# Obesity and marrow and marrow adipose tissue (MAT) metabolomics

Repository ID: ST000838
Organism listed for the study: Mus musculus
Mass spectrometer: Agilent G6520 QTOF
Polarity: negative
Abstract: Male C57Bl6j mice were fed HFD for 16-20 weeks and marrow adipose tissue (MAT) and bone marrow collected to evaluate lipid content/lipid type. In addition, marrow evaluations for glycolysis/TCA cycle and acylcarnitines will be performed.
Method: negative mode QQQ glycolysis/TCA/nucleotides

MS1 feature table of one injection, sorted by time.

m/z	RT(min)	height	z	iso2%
358.164	14.64	9.2e2	-	-
356.999	14.64	9.1e2	-	-
328.964	14.64	8.2e2	-	-
586.340	14.64	7.7e2	-	-
253.018	14.66	1.4e3	-	-
346.095	14.66	1.4e3	-	-
605.348	14.66	1.1e3	-	-
541.292	14.66	8.0e2	-	-
622.324	14.66	7.7e2	-	-
559.309	14.66	7.5e2	-	-
256.239	14.67	1.3e3	-	-
485.269	14.67	1.2e3	-	-
434.300	14.67	1.1e3	-	-
664.345	14.67	1.0e3	-	-
617.354	14.67	9.1e2	-	-
403.000	14.69	1.7e3	-	-
545.295	14.69	1.3e3	-	-
544.303	14.69	9.6e2	-	-
391.123	14.69	8.0e2	-	-
431.187	14.71	1.3e3	-	-
289.099	14.71	1.3e3	-	-
236.924	14.71	1.2e3	-	-
359.111	14.71	7.6e2	-	-
459.310	14.72	8.2e2	-	-
460.238	14.74	1.6e3	-	-
332.921	14.74	8.3e2	-	-
370.873	14.76	1.3e3	-	-
518.284	14.76	9.6e2	-	-
346.099	14.77	1.2e3	-	-
174.843	14.77	1.1e3	-	-
225.048	14.77	7.9e2	-	-
390.133	14.79	1.5e3	-	-
490.281	14.79	1.4e3	-	-
136.935	14.79	1.1e3	-	-
484.244	14.79	7.9e2	-	-
532.306	14.80	1.2e3	-	-
358.159	14.80	1.1e3	-	-
401.204	14.80	1.1e3	-	-
421.223	14.80	1.0e3	-	-
374.148	14.80	9.6e2	-	-
297.034	14.80	8.6e2	-	-
558.319	14.80	8.4e2	-	-
622.330	14.80	7.6e2	-	-
155.868	14.82	1.5e3	-	-
699.361	14.82	1.4e3	-	-
729.363	14.82	1.2e3	-	-
464.275	14.82	9.2e2	-	-
622.335	14.82	8.8e2	-	-
330.092	14.82	8.5e2	-	-
636.354	14.82	7.9e2	-	-
338.898	14.82	7.9e2	-	-
297.031	14.82	7.6e2	-	-
473.268	14.84	1.7e3	-	-
235.924	14.84	1.5e3	-	-
257.931	14.84	1.3e3	-	-
280.986	14.84	1.0e3	-	-
319.098	14.84	8.0e2	-	-
304.065	14.85	1.4e3	-	-
485.266	14.85	1.1e3	-	-
380.981	14.85	1.1e3	-	-
547.298	14.85	8.6e2	-	-
276.935	14.85	8.6e2	-	-
697.355	14.87	1.6e3	-	-
236.921	14.87	1.2e3	-	-
294.893	14.87	1.0e3	-	-
416.148	14.87	7.9e2	-	-
645.348	14.87	7.8e2	-	-
175.955	14.87	7.7e2	-	-
533.294	14.87	7.6e2	-	-
545.298	14.89	1.2e3	-	-
485.271	14.89	1.2e3	-	-
177.038	14.89	1.0e3	-	-
434.295	14.90	1.3e3	-	-
335.914	14.90	9.5e2	-	-
753.386	14.90	7.6e2	-	-
311.910	14.92	1.4e3	-	-
665.341	14.92	1.1e3	-	-
404.997	14.92	8.2e2	-	-
367.885	14.92	8.0e2	-	-
419.216	14.94	1.6e3	-	-
272.893	14.94	9.0e2	-	-
329.016	14.94	8.3e2	-	-
459.204	14.94	8.2e2	-	-
605.345	14.94	8.1e2	1	-
416.272	14.95	1.3e3	-	-
417.189	14.95	1.1e3	-	-
333.115	14.95	9.8e2	-	-
391.127	14.95	8.7e2	-	-
304.067	14.97	1.5e3	-	-
514.289	14.97	1.1e3	-	-
291.101	14.97	9.7e2	-	-
541.294	14.97	7.5e2	-	-
348.878	14.99	1.6e3	-	-
368.888	14.99	7.5e2	-	-
289.101	15.00	1.1e3	-	-
356.995	15.00	8.8e2	-	-
791.374	15.00	7.6e2	-	-
581.356	15.02	1.0e3	-	-
375.185	15.02	7.8e2	-	-
348.098	15.02	7.5e2	-	-
230.989	15.04	1.3e3	-	-
403.188	15.04	1.1e3	-	-
390.253	15.04	8.4e2	-	-
214.917	15.04	8.2e2	-	-
448.263	15.04	7.8e2	-	-
198.957	15.05	1.6e3	-	-
765.348	15.05	8.3e2	-	-
318.074	15.05	8.1e2	-	-
519.282	15.07	1.3e3	-	-
291.105	15.07	8.9e2	-	-
421.227	15.07	8.8e2	-	-
197.000	15.07	8.5e2	-	-
306.065	15.07	8.3e2	-	-
174.841	15.09	1.2e3	-	-
499.273	15.09	1.1e3	-	-
335.908	15.09	9.6e2	-	-
330.087	15.09	8.4e2	-	-
518.285	15.09	8.3e2	-	-
446.239	15.10	1.6e3	-	-
314.906	15.10	1.5e3	-	-
198.960	15.10	1.4e3	-	-
333.109	15.10	9.7e2	-	-
337.904	15.10	9.6e2	-	-
586.347	15.10	7.8e2	-	-
490.286	15.12	1.5e3	-	-
543.289	15.12	1.3e3	-	-
499.281	15.14	1.3e3	-	-
390.258	15.14	1.1e3	-	-
415.183	15.15	1.3e3	-	-
418.228	15.15	1.2e3	-	-
391.123	15.15	1.1e3	-	-
421.222	15.15	1.0e3	-	-
270.938	15.15	9.8e2	-	-
484.240	15.15	9.6e2	-	-
591.328	15.15	9.3e2	-	-
340.041	15.15	7.8e2	-	-
514.289	15.17	1.3e3	-	-
328.020	15.17	8.4e2	-	-
253.017	15.19	1.6e3	-	-
417.191	15.19	1.0e3	-	-
275.107	15.19	8.3e2	-	-
260.920	15.19	7.5e2	-	-
365.893	15.20	1.2e3	-	-
136.933	15.20	9.3e2	-	-
435.283	15.20	9.0e2	-	-
443.210	15.20	7.9e2	-	-
416.148	15.20	7.7e2	-	-
675.348	15.20	7.6e2	-	-
419.212	15.22	1.3e3	-	-
581.365	15.22	1.2e3	-	-
261.060	15.24	1.4e3	-	-
330.979	15.24	1.4e3	-	-
235.922	15.24	1.3e3	-	-
545.294	15.24	1.2e3	-	-
401.199	15.24	8.6e2	-	-
360.145	15.25	1.4e3	-	-
253.020	15.25	1.4e3	-	-
661.377	15.27	1.4e3	-	-
136.936	15.27	1.1e3	-	-
156.947	15.27	9.9e2	-	-
459.307	15.27	9.2e2	-	-
319.093	15.27	8.4e2	-	-
195.036	15.29	1.4e3	-	-
445.239	15.29	1.4e3	-	-
605.346	15.29	1.3e3	-	-
491.276	15.30	1.2e3	-	-
408.284	15.30	9.2e2	-	-
477.276	15.30	8.6e2	-	-
421.229	15.34	1.1e3	-	-
275.111	15.34	8.6e2	-	-
335.907	15.34	8.5e2	-	-
374.144	15.34	8.5e2	-	-
562.309	15.34	7.7e2	-	-
358.162	15.35	1.0e3	-	-
450.312	15.35	7.8e2	-	-
435.289	15.37	1.0e3	-	-
272.892	15.37	9.6e2	-	-
209.069	15.37	7.5e2	-	-
447.269	15.39	1.4e3	1	-
367.069	15.39	1.2e3	-	-
280.988	15.39	9.1e2	-	-
506.287	15.39	8.7e2	-	-
213.883	15.39	7.7e2	-	-
319.097	15.40	7.5e2	-	-
431.279	15.40	7.5e2	-	-
253.014	15.42	1.4e3	-	-
338.901	15.42	1.1e3	-	-
698.357	15.42	7.9e2	-	-
188.986	15.43	1.3e3	-	-
209.065	15.43	8.9e2	-	-
421.221	15.43	8.8e2	-	-
753.383	15.43	8.7e2	-	-
416.147	15.43	7.7e2	-	-
543.296	15.45	1.4e3	-	-
699.359	15.45	1.2e3	1	43
346.098	15.45	1.2e3	-	-
196.887	15.45	1.0e3	-	-
579.333	15.45	9.9e2	-	-
637.347	15.47	1.4e3	1	-
485.269	15.47	1.3e3	-	-
514.291	15.47	1.1e3	-	-
435.282	15.47	9.2e2	-	-
335.800	15.47	8.4e2	-	-
458.227	15.48	1.3e3	-	-
415.187	15.48	1.1e3	-	-
477.267	15.48	1.0e3	-	-
450.307	15.48	9.0e2	-	-
572.331	15.48	7.9e2	-	-
709.355	15.48	7.5e2	-	-
293.894	15.50	1.2e3	-	-
260.921	15.50	8.9e2	-	-
214.916	15.50	7.7e2	-	-
259.925	15.52	1.2e3	-	-
528.289	15.52	1.1e3	-	-
208.074	15.52	1.0e3	-	-
275.108	15.52	9.4e2	-	-
561.313	15.52	7.9e2	-	-
622.324	15.52	7.7e2	-	-
119.018	15.53	1.4e3	-	-
335.907	15.53	1.0e3	-	-
332.921	15.53	1.0e3	-	-
380.978	15.55	1.3e3	-	-
209.066	15.55	9.4e2	-	-
280.988	15.55	8.5e2	-	-
332.130	15.55	8.4e2	-	-
765.353	15.55	8.1e2	-	-
372.140	15.57	1.2e3	-	-
333.121	15.57	8.2e2	-	-
473.263	15.58	1.6e3	-	-
391.131	15.58	8.7e2	-	-
607.359	15.58	8.5e2	-	-
519.282	15.60	1.1e3	-	-
636.357	15.60	8.6e2	-	-
464.276	15.60	8.4e2	-	-
672.343	15.60	7.6e2	-	-
518.287	15.62	1.1e3	-	-
664.342	15.62	1.1e3	-	-
500.262	15.62	9.9e2	-	-
337.903	15.62	9.4e2	-	-
325.183	15.63	1.1e3	-	-
572.327	15.63	9.7e2	-	-
432.269	15.63	9.7e2	-	-
408.287	15.63	7.8e2	-	-
431.188	15.65	1.3e3	-	-
332.137	15.65	8.0e2	-	-
311.175	15.65	7.7e2	-	-
416.161	15.65	7.6e2	-	-
621.328	15.67	1.4e3	-	-
367.069	15.67	1.3e3	-	-
404.995	15.67	7.8e2	-	-
194.988	15.67	7.5e2	-	-
311.910	15.68	1.4e3	-	-
396.869	15.68	1.3e3	-	-
516.291	15.68	1.3e3	-	-
643.365	15.68	7.8e2	-	-
435.287	15.70	9.6e2	-	-
253.017	15.72	1.5e3	-	-
415.183	15.72	1.1e3	-	-
346.096	15.72	1.1e3	-	-
433.184	15.72	8.6e2	-	-
490.278	15.73	1.5e3	-	-
532.312	15.73	1.3e3	-	-
477.267	15.73	9.9e2	-	-
333.802	15.73	9.2e2	-	-
672.341	15.75	8.2e2	-	-
256.239	15.77	1.2e3	-	-
581.360	15.77	1.1e3	-	-
544.302	15.77	1.1e3	-	-
665.336	15.77	8.7e2	-	-
765.351	15.77	8.1e2	-	-
445.235	15.78	1.5e3	-	-
330.979	15.78	1.1e3	-	-
729.363	15.78	1.0e3	-	-
681.359	15.78	7.6e2	-	-
261.063	15.80	1.3e3	-	-
514.292	15.80	1.3e3	-	-
330.089	15.80	9.8e2	-	-
401.205	15.82	1.0e3	-	-
459.309	15.82	1.0e3	-	-
325.177	15.82	9.7e2	-	-
208.073	15.82	8.4e2	-	-
558.320	15.82	8.1e2	-	-
291.106	15.85	8.4e2	-	-
419.217	15.87	1.6e3	-	-
699.367	15.87	1.1e3	1	-
235.925	15.87	9.1e2	-	-
545.297	15.88	1.3e3	-	-
591.328	15.88	8.1e2	-	-
763.347	15.88	7.6e2	-	-
420.224	15.90	9.2e2	-	-
233.062	15.90	9.0e2	-	-
464.275	15.92	1.2e3	-	-
270.901	15.92	1.2e3	-	-
346.097	15.92	1.1e3	-	-
435.284	15.92	1.0e3	-	-
484.244	15.92	9.0e2	-	-
314.909	15.93	1.5e3	-	-
360.142	15.93	1.1e3	-	-
310.109	15.93	9.4e2	-	-
404.999	15.93	7.5e2	-	-
335.910	15.95	1.3e3	-	-
475.280	15.95	1.1e3	-	-
665.344	15.95	9.5e2	-	-
332.140	15.95	8.9e2	-	-
330.085	15.95	7.9e2	-	-
284.271	15.97	1.4e3	-	-
519.279	15.97	1.2e3	-	-
333.117	15.97	9.0e2	-	-
681.362	15.97	7.5e2	-	-
499.281	15.98	1.6e3	-	-
348.877	15.98	1.3e3	-	-
315.045	15.98	9.8e2	-	-
445.242	16.00	1.3e3	-	-
338.900	16.00	1.0e3	-	-
195.035	16.03	1.2e3	-	-
325.179	16.03	1.2e3	-	-
291.102	16.03	8.6e2	-	-
391.122	16.03	8.4e2	-	-
544.302	16.07	1.0e3	-	-
665.336	16.07	9.7e2	-	-
293.895	16.07	8.7e2	-	-
637.346	16.08	1.4e3	-	-
403.191	16.08	1.0e3	-	-
275.110	16.08	9.4e2	-	-
421.221	16.10	9.6e2	-	-
673.351	16.11	1.6e3	-	-
416.273	16.11	1.4e3	-	-
272.890	16.11	7.9e2	-	-
543.294	16.13	1.3e3	-	-
313.911	16.13	1.1e3	-	-
518.280	16.13	9.3e2	-	-
541.286	16.13	7.9e2	-	-
500.267	16.15	1.0e3	-	-
201.804	16.15	1.0e3	-	-
559.313	16.15	8.2e2	-	-
291.104	16.15	8.0e2	-	-
418.230	16.16	1.3e3	-	-
435.282	16.16	9.0e2	-	-
476.334	16.16	7.5e2	-	-
389.126	16.18	1.6e3	-	-
516.285	16.18	1.4e3	-	-
475.288	16.18	1.1e3	-	-
177.042	16.18	8.9e2	-	-
332.131	16.18	7.8e2	-	-
419.223	16.20	1.5e3	-	-
370.876	16.20	1.1e3	-	-
330.978	16.20	1.1e3	-	-
420.233	16.20	1.0e3	-	-
511.286	16.20	9.4e2	-	-
191.024	16.20	8.9e2	-	-
225.046	16.20	8.0e2	-	-
459.313	16.21	1.1e3	-	-
313.913	16.21	9.1e2	-	-
332.138	16.21	8.6e2	-	-
514.292	16.23	1.4e3	-	-
477.274	16.23	1.0e3	-	-
289.096	16.23	9.7e2	-	-
528.295	16.25	1.0e3	-	-
518.285	16.25	9.9e2	-	-
448.270	16.25	8.3e2	-	-
390.134	16.26	1.4e3	-	-
432.268	16.26	1.0e3	-	-
358.160	16.26	9.8e2	-	-
673.348	16.28	1.5e3	1	-
417.191	16.28	9.4e2	-	-
391.134	16.28	8.0e2	-	-
450.311	16.28	7.9e2	-	-
679.380	16.28	7.7e2	-	-
491.273	16.30	1.5e3	-	-
119.015	16.30	1.4e3	-	-
418.236	16.30	1.2e3	-	-
544.305	16.30	1.1e3	-	-
209.065	16.30	7.7e2	-	-
662.375	16.30	7.5e2	-	-
435.289	16.31	1.1e3	-	-
291.100	16.31	9.1e2	-	-
330.090	16.31	8.2e2	-	-
579.334	16.33	1.2e3	-	-
636.363	16.33	9.8e2	-	-
404.997	16.33	8.3e2	-	-
389.131	16.35	1.6e3	-	-
432.262	16.35	1.1e3	-	-
664.344	16.35	9.8e2	-	-
177.042	16.35	9.3e2	-	-
174.061	16.35	8.8e2	-	-
156.947	16.35	8.4e2	-	-
545.298	16.36	1.2e3	-	-
270.901	16.36	1.1e3	-	-
315.048	16.36	8.1e2	-	-
201.805	16.38	1.1e3	-	-
375.183	16.40	1.0e3	-	-
365.893	16.41	1.1e3	-	-
458.230	16.41	9.4e2	-	-
519.283	16.43	1.1e3	-	-
194.988	16.43	7.8e2	-	-
319.095	16.43	7.6e2	-	-
311.911	16.45	1.5e3	-	-
276.053	16.45	1.3e3	-	-
401.201	16.45	1.1e3	-	-
367.073	16.45	1.0e3	-	-
